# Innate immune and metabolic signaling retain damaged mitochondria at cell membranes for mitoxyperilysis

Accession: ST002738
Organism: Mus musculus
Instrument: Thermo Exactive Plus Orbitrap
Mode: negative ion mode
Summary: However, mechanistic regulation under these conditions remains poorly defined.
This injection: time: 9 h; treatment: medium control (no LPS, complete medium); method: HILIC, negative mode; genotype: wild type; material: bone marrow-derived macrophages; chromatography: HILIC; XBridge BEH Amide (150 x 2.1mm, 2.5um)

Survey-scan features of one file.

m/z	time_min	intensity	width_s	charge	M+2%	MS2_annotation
760.5174	10.96	3.2e6	73	1	10	C40H76NO10P [M-H]-
833.5216	10.96	2.4e6	12	1	-
786.5327	10.96	1.8e6	81	1	-
530.3016	11.00	1.3e7	10	1	32
835.5371	11.00	6.1e6	15	1	11	PI 34:1, C43H81O13P [M-H]-
554.3473	11.00	1.9e6	10	1	-
480.3096	11.04	1.3e7	10	1	3
181.0508	11.04	3.1e6	32	1	-
478.2940	11.08	3.1e6	12	1	-
464.3148	11.16	1.6e6	10	1	-	C23H47NO6P-
452.2785	11.21	4.8e6	10	1	3	LPE 16:0, C21H44NO7P [M-H]-
462.2991	11.21	1.9e6	10	1	-	C23H45NO6P-
558.3339	11.25	1.8e6	10	1	28
436.2835	11.29	4.7e6	10	1	2	C21H43NO6P-
621.3066	11.29	3.2e6	12	1	3	LPI 20:3, C29H51O12P [M-H]-
190.0545	11.33	1.3e7	15	1	4	N-acetyl-dl-methionine, C7H13NO3S [M-H]-
619.2908	11.33	4.8e6	12	1	-	LPI 20:4, C29H49O12P [M-H]-
307.0979	11.33	1.6e6	22	1	-
530.3014	11.37	5.2e6	10	1	29
597.3050	11.41	7.2e6	12	1	4	LPI 18:1, C27H51O12P [M-H]-
480.3095	11.45	4.0e6	12	1	3
452.2784	11.58	1.7e6	10	1	-	LPE 16:0, C21H44NO7P [M-H]-
599.3205	11.66	1.7e7	15	1	5	LPI 18:0, C27H53O12P [M-H]-
597.3049	11.74	8.5e6	14	1	-	LPI 18:1, C27H51O12P [M-H]-
571.2894	11.90	2.3e6	14	1	5	LPI 16:0, C25H49O12P [M-H]-
135.0313	11.94	8.1e7	24	1	-
171.0080	11.94	5.2e6	24	1	32	C5H4ClN4O-
279.0389	12.02	5.5e7	26	1	32
243.0622	12.02	1.2e7	26	1	1
302.0662	12.22	5.8e7	19	1	32
187.0420	12.22	5.3e6	31	1	1
221.0123	12.22	5.1e6	65	1	2
117.0194	12.22	4.6e6	89	1	-	C4H5O4-
134.0474	12.22	2.9e6	24	1	-
89.0243	12.38	8.5e7	75	1	1
524.2988	12.54	2.2e6	22	1	4	LPS 18:0, C24H48NO9P [M-H]-
621.3063	12.54	1.6e6	10	1	-	LPI 20:3, C29H51O12P [M-H]-
151.0262	12.62	5.8e7	22	1	-
619.2907	12.62	3.5e6	10	1	-	LPI 20:4, C29H49O12P [M-H]-
218.1034	12.66	7.0e7	19	1	1	pantothenic acid, C9H17NO5 [M-H]-
254.0800	12.66	3.2e6	19	1	31	C9H17NO5 [M+Cl]-
157.0368	12.74	2.4e7	22	1	-
599.3205	12.78	1.4e7	10	1	5	LPI 18:0, C27H53O12P [M-H]-
196.0728	12.82	2.2e6	19	1	-
597.3050	12.86	7.1e6	10	1	-	LPI 18:1, C27H51O12P [M-H]-
164.8368	12.98	8.2e6	34	-	-
571.2895	12.98	2.7e6	10	1	5	LPI 16:0, C25H49O12P [M-H]-
136.8631	12.98	1.7e6	94	-	-
162.8399	13.10	2.8e7	17	-	-
304.0534	13.26	1.7e6	33	-	-
164.8374	13.38	1.1e7	19	-	-
134.8654	13.50	6.6e6	137	-	-
267.0733	13.58	9.3e7	33	1	1
303.0502	13.58	1.7e7	33	-	-
305.0472	13.58	5.2e6	33	1	-
135.0311	13.58	1.4e6	33	-	-
174.0458	13.78	1.4e7	10	1	69
178.0399	13.78	1.5e6	10	-	-
136.8631	14.14	1.9e6	85	-	-
203.0827	14.22	5.3e6	12	1	-	Tryptophan, C11H12N2O2 [M-H]-
796.9125	14.22	3.5e6	9	2	-
166.8353	14.25	4.8e7	26	-	-
161.8424	14.25	4.2e7	28	-	-
163.8396	14.25	2.0e7	28	-	-
134.8661	14.25	1.7e6	42	-	-
159.8454	14.29	3.8e7	26	-	-
164.0718	14.29	2.0e7	14	1	-
165.8370	14.29	4.8e6	28	-	-
92.9279	14.29	3.3e6	38	-	-
94.9250	14.29	2.5e6	35	-	-
291.9446	14.29	2.3e6	14	1	64
830.9617	14.41	2.1e6	16	2	-
164.8374	14.45	1.8e8	30	-	-
168.8322	14.45	1.2e7	28	-	-
130.0874	14.45	9.3e6	14	1	-	C6H12NO2-
256.0591	14.45	2.8e6	9	1	29
257.9602	14.45	1.8e6	9	1	55
170.8294	14.45	1.6e6	28	-	-
775.9075	14.49	1.1e7	12	2	-
263.0970	14.49	2.3e6	9	-	-
278.0547	14.49	1.6e6	21	1	30
817.9535	14.49	1.4e6	16	2	-
108.9020	14.68	1.4e8	14	-	-
110.8991	14.68	1.1e8	14	-	-
112.8964	14.68	2.1e7	12	-	-
332.6969	14.68	1.8e7	12	-	-
258.7641	14.68	1.5e7	12	-	-
334.6941	14.68	1.5e7	12	-	-
184.8317	14.68	1.0e7	12	-	-
256.7670	14.68	1.0e7	12	-	-
182.8346	14.68	9.5e6	12	-	-
330.6997	14.68	9.1e6	12	-	-
260.7612	14.68	8.7e6	12	-	-
336.6913	14.68	5.6e6	12	-	-
482.5590	14.68	5.2e6	9	-	-
406.6294	14.68	4.9e6	12	-	-
408.6267	14.68	4.4e6	12	-	-
480.5617	14.68	4.1e6	12	-	-
556.4924	14.68	3.7e6	12	-	-
484.5562	14.68	3.4e6	12	-	-
558.4896	14.68	3.2e6	12	-	-
554.4952	14.68	2.8e6	9	-	-
186.8287	14.68	2.5e6	12	-	-
410.6239	14.68	2.3e6	12	-	-
632.4231	14.68	2.2e6	9	-	-
630.4259	14.68	2.1e6	9	-	-
262.7586	14.68	1.9e6	12	-	-
404.6322	14.68	1.8e6	12	-	-
560.4870	14.68	1.8e6	9	-	-
706.3569	14.68	1.8e6	9	-	-
704.3595	14.68	1.7e6	9	-	-
486.5535	14.68	1.5e6	12	-	-
130.0874	14.80	4.7e6	9	1	-
162.8396	14.84	3.7e8	14	-	-
160.8423	14.84	3.5e8	14	-	-
164.8371	14.84	1.8e8	12	-	-
166.8352	14.84	3.5e7	12	-	-
158.8469	14.84	2.1e7	14	-	-
159.8454	14.84	1.5e7	12	-	-
163.8396	14.84	1.4e7	12	-	-
168.8322	14.84	9.7e6	12	-	-
165.8368	14.84	3.1e6	12	-	-
256.0592	14.84	3.0e6	12	1	31
197.8079	14.84	2.7e6	61	-	-
195.8108	14.84	2.0e6	14	-	-
215.0327	14.84	1.6e6	12	1	37
775.9077	14.84	1.6e6	9	2	-
61.9878	14.88	2.4e6	12	-	-
504.6292	14.95	6.7e6	20	-	-
794.4260	14.95	3.7e6	20	1	-
618.5514	14.95	3.3e6	20	1	101
678.5082	14.95	2.8e6	20	-	-
498.6381	14.95	2.5e6	20	1	-
622.5455	14.95	1.9e6	20	-	-
616.5544	14.95	1.9e6	20	-	-
736.4661	14.95	1.7e6	18	1	73
798.4202	14.99	1.8e6	20	1	50
648.5290	15.03	1.9e6	18	-	-
649.5276	15.07	1.8e6	18	-	-
556.5976	15.11	1.6e6	20	-	-
796.4231	15.15	3.0e6	23	-	-
792.4291	15.15	2.5e6	20	-	-
680.5054	15.15	1.6e6	20	-	-
268.8008	15.18	1.0e8	23	-	-
270.7978	15.18	6.7e7	23	-	-
266.8038	15.18	6.4e7	23	-	-
272.7949	15.18	2.1e7	23	-	-
326.7597	15.18	2.0e7	23	-	-
328.7567	15.18	1.5e7	23	-	-
324.7626	15.18	9.5e6	20	-	-
560.5918	15.18	8.8e6	20	-	-
562.5888	15.18	6.8e6	20	-	-
330.7537	15.18	5.9e6	23	-	-
558.5947	15.18	5.8e6	20	-	-
564.5858	15.18	3.9e6	20	-	-
274.7919	15.18	2.8e6	23	-	-
332.7506	15.18	1.4e6	20	-	-
92.9280	15.22	3.1e8	25	-	-
94.9250	15.22	2.0e8	25	-	-
150.8867	15.22	4.0e7	23	-	-
152.8838	15.22	3.9e7	23	-	-
96.9221	15.22	3.5e7	25	-	-
184.8866	15.22	2.9e7	9	1	61
210.8424	15.22	2.8e7	23	-	-
208.8453	15.22	2.2e7	23	-	-
154.8809	15.22	1.3e7	23	-	-
212.8395	15.22	1.3e7	23	-	-
348.8070	15.22	6.3e6	9	-	-
584.6360	15.22	4.9e6	11	-	-
466.7211	15.22	4.8e6	11	-	-
468.7182	15.22	4.2e6	11	-	-
586.6330	15.22	3.8e6	11	-	-
582.6389	15.22	3.7e6	11	-	-
526.6764	15.22	3.6e6	11	-	-
408.7627	15.22	3.5e6	11	-	-
524.6793	15.22	3.3e6	11	-	-
410.7597	15.22	3.0e6	9	-	-
528.6734	15.22	2.4e6	11	-	-
470.7152	15.22	2.4e6	9	-	-
188.8806	15.22	2.3e6	9	-	-
214.8364	15.22	2.1e6	23	-	-
354.7981	15.22	2.1e6	9	-	-
140.8968	15.22	2.1e6	11	-	-
464.7240	15.22	2.0e6	11	-	-
642.5957	15.22	1.9e6	9	-	-
588.6300	15.22	1.8e6	11	-	-
406.7657	15.22	1.7e6	11	-	-
702.5524	15.22	1.6e6	9	-	-
278.8294	15.22	1.5e6	9	-	-
292.8454	15.26	4.1e7	11	1	48
290.8484	15.26	3.1e7	11	1	-
208.9310	15.26	2.1e7	9	1	25
128.0354	15.26	2.0e7	9	1	-
185.9941	15.26	1.4e7	9	1	25
232.8898	15.26	1.3e7	9	-	-
234.8868	15.26	1.3e7	9	-	-
350.8042	15.26	1.1e7	9	1	57
232.9754	15.26	1.1e7	16	1	-
374.8487	15.26	9.8e6	9	-	-
372.8516	15.26	7.6e6	9	-	-
210.0385	15.26	6.0e6	9	-	-
608.6803	15.26	4.0e6	7	-	-
490.7655	15.26	4.0e6	7	-	-
296.8394	15.26	3.6e6	7	-	-
236.8837	15.26	3.2e6	9	-	-
606.6832	15.26	3.2e6	7	-	-
432.8071	15.26	3.0e6	7	-	-
548.7235	15.26	2.9e6	7	-	-
550.7206	15.26	2.9e6	7	-	-
492.7624	15.26	2.7e6	7	-	-
610.6791	15.26	2.5e6	7	-	-
434.8042	15.26	1.9e6	7	-	-
488.7685	15.26	1.9e6	7	-	-
666.6399	15.26	1.6e6	7	-	-
552.7176	15.26	1.5e6	7	-	-
116.9726	15.29	1.2e8	16	1	34
314.8929	15.29	3.1e7	7	-	-
338.9375	15.29	3.0e7	7	1	66
316.8900	15.29	3.0e7	7	-	-
256.9342	15.29	2.0e7	9	1	62
398.8932	15.29	1.6e7	9	-	-
420.9405	15.29	1.5e7	9	-	-
396.8961	15.29	1.5e7	9	-	-
422.9376	15.29	1.0e7	9	-	-
174.9312	15.29	8.9e6	7	-	-
318.8870	15.29	8.4e6	7	-	-
176.9282	15.29	5.8e6	7	-	-
456.8516	15.29	4.7e6	7	-	-
102.9569	15.29	2.8e6	11	-	-
342.9315	15.29	2.3e6	7	-	-
260.9280	15.29	1.7e6	9	-	-
198.9757	15.33	1.4e7	16	1	28
584.9469	15.33	5.3e6	11	1	66
666.9509	15.33	4.2e6	11	1	67
132.8680	15.33	2.9e6	20	-	-
215.0329	15.33	2.8e6	18	-	-
348.9662	15.33	1.4e6	11	-	-
171.0276	15.33	1.4e6	27	-	-
362.9819	15.37	5.1e7	18	1	31
444.9849	15.37	4.0e7	16	1	30
280.9786	15.37	3.4e7	18	1	32
526.9875	15.37	2.6e7	18	1	29
127.0014	15.37	6.0e6	25	-	-
123.9021	15.37	3.6e6	16	-	-
748.9568	15.37	3.0e6	11	-	-
230.0468	15.37	2.1e6	16	-	-
750.9535	15.37	1.9e6	11	-	-
125.9003	15.37	1.6e6	16	-	-
134.8649	15.37	1.6e6	18	-	-
608.9912	15.40	1.9e7	18	1	30
690.9969	15.40	1.2e7	18	1	30
373.0107	15.40	4.0e6	25	-	-
305.0231	15.44	1.9e8	56	1	-
388.0297	15.44	2.2e7	56	1	-
773.0009	15.44	5.3e6	18	1	35
855.0048	15.44	3.5e6	16	1	28
291.0073	15.44	3.5e6	56	1	-
478.9844	15.44	3.5e6	20	1	32
455.0136	15.44	3.3e6	22	1	-
537.0160	15.44	2.7e6	54	1	-
471.0336	15.48	3.7e6	56	-	-
701.0255	15.48	1.7e6	18	-	-
387.0263	15.56	2.1e8	56	-	-
552.0349	15.56	1.9e7	52	1	-
619.0214	15.56	2.1e6	22	-	-
854.1043	15.56	1.5e6	13	1	-
198.0749	15.59	5.6e7	11	1	1
116.0718	15.59	3.7e7	11	1	-
362.0810	15.59	1.4e7	13	1	1
444.0840	15.59	1.3e7	11	1	3
526.0865	15.59	1.1e7	9	1	2
280.0778	15.59	8.3e6	11	1	-
608.0904	15.59	7.1e6	13	1	5
690.0960	15.59	6.2e6	11	1	5
772.1000	15.59	4.5e6	11	1	-
174.0304	15.59	3.1e6	13	-	-
255.1325	15.59	2.4e6	9	-	-
448.0578	15.59	2.0e6	16	1	-
284.0515	15.59	1.8e6	16	-	-
530.0603	15.59	1.7e6	16	1	-
612.0655	15.59	1.5e6	16	1	-
180.0668	15.63	2.8e7	16	-	-	Tyrosine, C9H11NO3 [M-H]-
263.0682	15.63	7.3e6	11	1	-
262.0695	15.63	6.3e6	16	1	7
366.0549	15.63	1.7e6	16	1	-
427.0742	15.63	1.6e6	11	-	-
509.0769	15.63	1.4e6	9	-	-
124.0074	15.67	4.2e8	9	1	6
206.0105	15.67	1.1e8	9	1	3
271.0039	15.67	3.4e7	9	-	-
370.0168	15.67	3.4e7	9	1	4
452.0198	15.67	3.0e7	9	1	3
534.0222	15.67	2.5e7	9	1	4
616.0276	15.67	2.1e7	9	1	3
288.0135	15.67	1.9e7	9	1	3
698.0316	15.67	1.6e7	9	1	3
780.0355	15.67	1.1e7	11	1	-
181.9662	15.67	8.9e6	9	-	-
435.0101	15.67	5.5e6	9	-	-
517.0128	15.67	5.1e6	9	-	-
681.0221	15.67	4.4e6	9	-	-
599.0165	15.67	4.3e6	9	-	-
862.0396	15.67	4.1e6	11	1	6
763.0263	15.67	3.7e6	9	-	-
79.9570	15.67	3.6e6	9	-	-
845.0302	15.67	3.0e6	9	-	-
183.9632	15.67	2.7e6	9	-	-
125.0068	15.67	2.6e6	9	-	-
509.9778	15.67	2.4e6	9	-	-
427.9751	15.67	2.1e6	9	-	-
272.9995	15.67	2.1e6	9	-	-
591.9816	15.67	2.1e6	9	-	-
353.0071	15.67	2.0e6	9	-	-
345.9721	15.67	1.9e6	9	-	-
673.9874	15.67	1.5e6	11	-	-
591.0808	15.67	1.5e6	9	-	-
673.0846	15.67	1.4e6	9	-	-
181.0719	15.70	7.5e7	9	1	1	C6H14O6 [M-H]-
217.0484	15.70	1.9e6	7	-	-
469.0292	15.74	1.5e8	56	1	-
551.0316	15.78	1.2e8	52	-	-
606.0745	15.78	1.4e6	11	1	-
215.0329	15.81	1.2e7	23	1	29
196.0591	15.81	6.0e6	11	1	-
114.0561	15.81	4.5e6	11	-	-
442.0684	15.81	2.1e6	11	1	-
321.0804	15.81	1.9e6	11	1	-
360.0652	15.81	1.7e6	11	-	-
524.0708	15.81	1.5e6	11	-	-
167.0211	15.97	2.7e6	11	-	-
633.0370	16.00	7.8e7	52	1	4
715.0409	16.00	5.9e7	31	1	5
797.0448	16.00	2.0e7	31	1	6
141.0170	16.04	5.0e8	56	1	1
223.0201	16.04	9.4e7	56	1	-
179.0562	16.04	4.5e7	20	1	1
89.0243	16.04	2.9e7	25	1	1
71.0134	16.04	1.6e7	23	1	-
113.0245	16.04	1.4e7	20	-	-	C5H5O3-
101.0244	16.04	1.0e7	20	1	-
879.0487	16.04	1.0e7	29	1	7
119.0350	16.04	9.9e6	25	1	-
161.0457	16.04	7.9e6	11	1	-
143.0349	16.04	5.2e6	11	1	-
172.0363	16.04	4.9e6	11	-	-
153.0170	16.04	3.4e6	9	-	-
239.0772	16.04	2.7e6	25	1	-
307.0270	16.04	2.4e6	56	-	-
85.0293	16.04	2.2e6	20	-	-
131.0350	16.04	2.1e6	23	-	-
753.0815	16.04	1.5e6	9	-	-
87.0086	16.04	1.4e6	23	-	-
245.0430	16.15	2.8e6	11	-	-
647.1082	16.19	3.2e7	16	1	4
729.1120	16.19	2.4e7	16	1	3
811.1161	16.19	1.4e7	9	1	6
893.1200	16.19	6.5e6	9	1	-
483.1006	16.23	8.0e7	13	1	4
565.1043	16.23	4.4e7	16	1	3
79.9568	16.23	1.9e7	9	-	-
825.1872	16.23	7.7e6	11	1	-
238.0918	16.23	6.0e6	11	1	28
320.0941	16.23	3.2e6	16	-	-
237.0914	16.26	2.6e9	9	1	4	C8H18N2O4S [M-H]-
319.0946	16.26	7.6e8	11	1	4
497.1719	16.26	3.2e8	9	1	8
401.0977	16.26	1.0e8	11	1	3
79.9565	16.26	3.9e7	9	-	-
661.1795	16.26	3.7e7	9	1	7
579.1756	16.26	3.1e7	9	1	9
743.1834	16.26	1.5e7	11	1	8
839.2605	16.26	1.1e7	9	-	-
238.0887	16.26	8.2e6	9	-	-
305.0788	16.26	6.4e6	11	1	-
295.0501	16.30	6.6e7	9	1	33
459.0561	16.30	9.3e6	9	-	-
377.0532	16.30	7.5e6	9	-	-
541.0584	16.30	5.7e6	13	-	-
623.0640	16.30	4.0e6	9	-	-
461.0532	16.30	3.3e6	11	-	-
705.0682	16.30	2.9e6	16	-	-
379.0502	16.30	2.6e6	9	-	-
543.0552	16.30	2.3e6	7	-	-
787.0722	16.30	1.8e6	13	-	-
801.1436	16.30	1.6e6	7	-	-
893.1198	16.34	6.9e6	9	-	-
60.0167	16.34	1.7e6	18	-	-
389.0305	16.38	4.8e6	96	1	-
291.0073	16.38	2.6e6	85	1	-
116.9725	16.41	1.1e7	71	-	-
471.0335	16.41	4.7e6	82	-	-
635.0418	16.41	3.8e6	46	1	-
838.0479	16.41	1.4e6	39	-	-
127.0013	16.49	3.4e6	213	-	-
387.0263	16.53	2.5e8	154	1	-
469.0291	16.53	1.9e8	85	1	-
551.0315	16.53	1.5e8	82	1	-
633.0370	16.53	9.6e7	82	1	-
715.0409	16.53	7.5e7	44	1	5
797.0447	16.53	2.4e7	44	1	-
